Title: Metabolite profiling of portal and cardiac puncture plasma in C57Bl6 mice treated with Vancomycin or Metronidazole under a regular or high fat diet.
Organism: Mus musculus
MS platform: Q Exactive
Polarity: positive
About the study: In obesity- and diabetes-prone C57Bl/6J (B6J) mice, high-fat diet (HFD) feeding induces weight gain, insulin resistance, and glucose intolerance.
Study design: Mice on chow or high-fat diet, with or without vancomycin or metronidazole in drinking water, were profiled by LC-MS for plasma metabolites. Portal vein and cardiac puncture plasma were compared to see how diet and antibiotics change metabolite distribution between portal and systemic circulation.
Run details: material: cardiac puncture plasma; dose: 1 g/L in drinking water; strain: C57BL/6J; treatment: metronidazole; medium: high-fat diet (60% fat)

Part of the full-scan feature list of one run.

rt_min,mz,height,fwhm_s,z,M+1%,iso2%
7.67,106.950,6.2e5,8,-,-,-
7.67,189.051,3.1e5,3,-,-,-
7.67,258.897,1.4e6,2,1,4,17
7.67,280.837,3.1e5,3,-,-,-
7.67,410.845,1.8e5,2,-,-,-
7.67,608.307,1.7e5,2,-,-,-
7.68,588.339,5.8e5,3,1,30,-
7.68,233.077,4.0e5,4,1,6,-
7.68,342.858,3.9e5,2,-,-,-
7.68,453.734,3.7e5,3,2,47,-
7.68,480.342,2.1e5,3,-,-,-
7.68,174.895,2.0e6,4,-,-,-
7.68,576.338,6.7e5,3,1,34,12
7.68,644.268,4.1e5,2,1,27,-
7.68,364.798,2.5e5,2,-,-,-
7.68,464.700,2.1e5,3,2,52,-
7.68,277.103,1.9e5,4,-,-,-
7.69,190.911,2.8e6,5,1,3,16
7.69,212.850,2.5e6,3,-,-,-
7.69,296.811,5.4e5,3,-,-,-
7.69,510.780,3.4e5,4,-,-,-
7.69,422.188,1.9e5,2,-,-,-
7.69,594.741,1.8e5,2,-,-,-
7.69,214.849,6.0e5,4,-,-,-
7.69,426.819,3.9e5,4,-,-,-
7.69,176.893,2.6e5,4,-,-,-
7.69,612.712,2.2e5,3,-,-,-
7.70,358.832,1.6e6,4,1,6,26
7.70,442.793,1.4e6,3,1,7,38
7.70,526.754,1.1e6,3,1,8,47
7.70,464.199,4.3e5,3,-,-,-
7.70,79.989,3.7e5,4,-,-,-
7.70,298.809,1.8e5,3,-,-,-
7.70,112.895,1.8e5,4,-,-,-
7.70,690.250,6.9e5,3,1,45,18
7.70,628.686,5.4e5,2,-,-,-
7.70,610.713,4.8e5,3,-,-,-
7.70,710.647,4.4e5,2,-,-,-
7.70,380.772,3.7e5,3,-,-,-
7.70,696.672,2.4e5,3,-,-,-
7.70,778.634,2.4e5,2,-,-,-
7.70,796.606,1.7e5,2,-,-,-
7.71,542.728,2.3e6,3,1,9,49
7.71,374.806,1.9e6,3,1,5,44
7.71,712.646,3.8e5,2,-,-,-
7.71,546.724,2.8e5,3,-,-,-
7.71,462.764,2.2e5,3,-,-,-
7.71,252.044,9.8e5,4,-,-,-
7.71,294.841,8.0e5,3,-,-,-
7.71,626.687,6.3e5,3,-,-,-
7.71,210.881,5.0e5,3,-,-,-
7.71,126.920,4.1e5,3,-,-,-
7.71,794.608,2.5e5,2,-,-,-
7.71,586.324,3.0e5,4,1,45,-
7.71,774.211,2.0e5,3,-,-,-
7.72,730.244,1.9e6,3,1,30,27
7.72,560.290,7.3e5,2,1,39,30
7.72,694.673,2.8e5,3,-,-,-
7.72,726.212,4.8e5,3,1,34,28
7.72,631.313,3.5e5,4,-,-,-
7.72,798.230,2.3e5,5,-,-,-
7.72,254.159,2.3e5,2,-,-,-
7.73,642.252,1.6e6,3,1,28,16
7.73,548.369,6.2e5,4,1,31,-
7.73,714.269,5.2e5,4,1,38,26
7.73,702.212,1.8e5,2,-,-,-
7.74,86.096,1.6e6,5,-,-,-
7.74,630.309,1.0e6,5,-,-,-
7.74,618.252,6.7e5,3,1,31,18
7.74,279.937,5.5e5,3,-,-,-
7.74,363.897,4.0e5,3,-,-,-
7.74,585.311,3.1e5,3,-,-,-
7.74,261.926,4.3e5,3,-,-,-
7.75,666.252,1.0e6,3,1,31,18
7.75,184.072,4.8e5,5,-,-,-
7.75,131.090,3.3e5,3,-,-,-
7.75,130.122,3.2e5,5,-,-,-
7.75,345.887,1.7e5,3,-,-,-
7.75,584.307,1.2e6,4,-,-,-
7.75,650.278,4.1e5,4,-,-,-
7.75,750.211,3.3e5,3,-,-,-
7.75,330.109,3.2e5,4,-,-,-
7.75,556.276,2.8e5,3,-,-,-
7.75,207.205,2.7e5,7,-,-,-
7.75,719.334,2.2e5,2,-,-,-
7.75,734.238,2.0e5,2,-,-,-
7.75,347.923,3.4e5,3,-,-,-
7.75,537.294,2.3e5,1,-,-,-
7.75,247.127,2.2e5,3,-,-,-
7.75,506.358,2.1e5,4,-,-,-
7.75,263.963,1.9e5,3,-,-,-
7.75,728.226,1.8e5,2,-,-,-
7.76,223.971,9.0e5,3,-,-,-
7.76,651.281,2.0e5,3,-,-,-
7.77,180.002,1.7e6,3,1,7,-
7.77,102.054,1.5e6,4,1,4,-
7.77,84.044,2.2e5,3,-,-,-
7.77,566.317,1.9e6,3,1,31,-
7.77,130.049,1.0e6,3,-,-,-
7.77,644.269,6.2e5,3,1,39,-
7.77,245.952,1.8e5,3,-,-,-
7.78,548.308,1.3e6,3,1,36,9
7.78,628.294,6.0e5,3,1,34,-
7.78,207.997,4.0e5,3,-,-,-
7.78,712.254,2.1e5,2,-,-,-
7.78,331.949,1.8e5,2,-,-,-
7.78,102.127,2.6e6,5,-,-,-
7.78,164.028,3.4e5,3,-,-,-
7.79,532.335,3.4e5,3,1,32,-
7.79,580.276,2.2e5,3,-,-,-
7.79,532.277,2.2e5,3,-,-,-
7.79,242.924,1.8e5,3,-,-,-
7.79,316.209,2.2e5,3,-,-,-
7.79,282.118,3.2e5,3,-,-,-
7.79,376.205,1.9e5,3,2,57,-
7.80,150.112,7.0e5,3,1,10,-
7.80,181.960,6.6e5,3,-,-,-
7.81,626.277,5.1e5,4,1,34,-
7.81,128.106,3.3e5,5,-,-,-
7.81,130.086,2.8e5,4,-,-,-
7.81,246.168,1.0e6,5,1,16,-
7.81,610.304,2.7e5,4,1,29,-
7.81,423.272,2.1e5,2,-,-,-
7.82,165.987,9.6e5,4,-,-,-
7.82,150.013,5.3e5,5,-,-,-
7.82,603.281,1.8e5,4,-,-,-
7.83,508.337,6.6e5,4,1,23,-
7.83,478.325,5.3e5,4,-,-,-
7.83,130.082,2.6e5,5,-,-,-
7.83,510.389,5.1e5,4,-,-,-
7.83,777.979,3.6e5,2,-,-,-
7.84,88.039,6.1e5,4,-,-,-
7.84,502.325,2.9e5,3,-,-,-
7.85,523.344,5.9e5,2,-,-,-
7.85,465.283,4.7e5,5,-,-,-
7.85,599.435,1.9e5,4,-,-,-
7.85,511.392,1.7e5,3,-,-,-
7.85,778.480,2.1e5,2,-,-,-
7.86,124.082,8.1e5,4,-,-,-
7.86,602.279,5.6e5,7,-,-,-
7.86,465.784,2.3e5,5,-,-,-
7.87,540.363,7.7e5,4,-,-,-
7.87,586.305,6.4e5,9,1,35,-
7.87,116.106,2.0e5,3,-,-,-
7.87,765.980,3.1e5,3,2,65,-
7.87,556.276,2.0e5,5,-,-,-
7.87,279.157,1.7e5,18,-,-,-
7.87,540.303,1.7e5,5,-,-,-
7.88,102.127,2.5e6,2,-,-,-
7.88,541.366,2.5e5,3,-,-,-
7.88,245.148,2.0e5,3,-,-,-
7.88,120.101,1.5e6,3,1,6,-
7.88,508.373,1.1e6,4,1,29,-
7.90,90.976,4.2e5,6,-,-,-
7.90,167.153,2.7e5,28,-,-,-
7.91,134.018,1.2e6,1,-,-,-
7.92,482.321,1.7e6,4,1,26,4
7.92,421.256,2.0e5,4,-,-,-
7.92,532.277,1.7e6,4,1,28,-
7.93,516.303,1.6e6,3,1,27,-
7.93,520.278,5.8e5,3,1,26,-
7.93,645.320,3.2e5,3,1,22,-
7.93,627.330,2.7e5,3,1,37,-
7.93,492.213,2.1e5,4,1,23,-
7.93,697.332,1.8e5,4,1,36,-
7.94,629.346,8.3e5,5,1,32,12
7.94,504.303,5.1e5,3,1,26,-
7.94,562.323,3.0e5,5,1,36,-
7.94,492.306,2.9e5,5,1,29,-
7.94,646.119,2.4e5,3,-,-,-
7.94,344.981,1.6e5,3,-,-,-
7.95,535.092,2.4e5,4,1,18,-
7.95,114.066,3.0e5,3,-,-,-
7.95,689.160,1.7e5,3,1,28,-
7.96,149.992,2.1e6,4,1,4,7
7.96,165.966,1.1e6,3,1,4,16
7.96,104.106,1.1e6,5,-,-,-
7.96,520.313,9.0e5,3,1,27,7
7.96,372.049,7.9e5,3,1,10,8
7.96,329.007,5.7e5,3,1,7,8
7.96,467.105,3.5e5,3,1,14,-
7.96,578.133,3.2e5,3,1,22,-
7.96,758.562,2.5e5,8,1,48,-
7.96,91.051,1.9e5,3,-,-,-
7.96,356.075,2.2e6,3,1,10,2
7.96,245.047,9.2e5,3,1,7,-
7.96,313.033,7.9e5,3,1,9,-
7.96,615.367,5.4e5,3,1,30,4
7.96,546.350,4.3e5,5,1,28,-
7.96,261.020,4.0e5,3,-,-,-
7.96,522.353,3.3e5,5,-,-,-
7.96,786.593,2.0e5,8,1,51,-
7.96,131.081,1.7e5,4,-,-,-
7.96,348.068,1.9e6,6,1,10,-
7.96,504.339,1.7e6,3,1,27,3
7.96,653.346,2.0e5,5,1,50,22
7.97,120.101,7.9e5,2,-,-,-
7.97,468.305,2.4e6,3,1,25,4
7.97,370.049,3.1e5,6,1,12,-
7.98,490.287,1.3e6,3,1,27,-
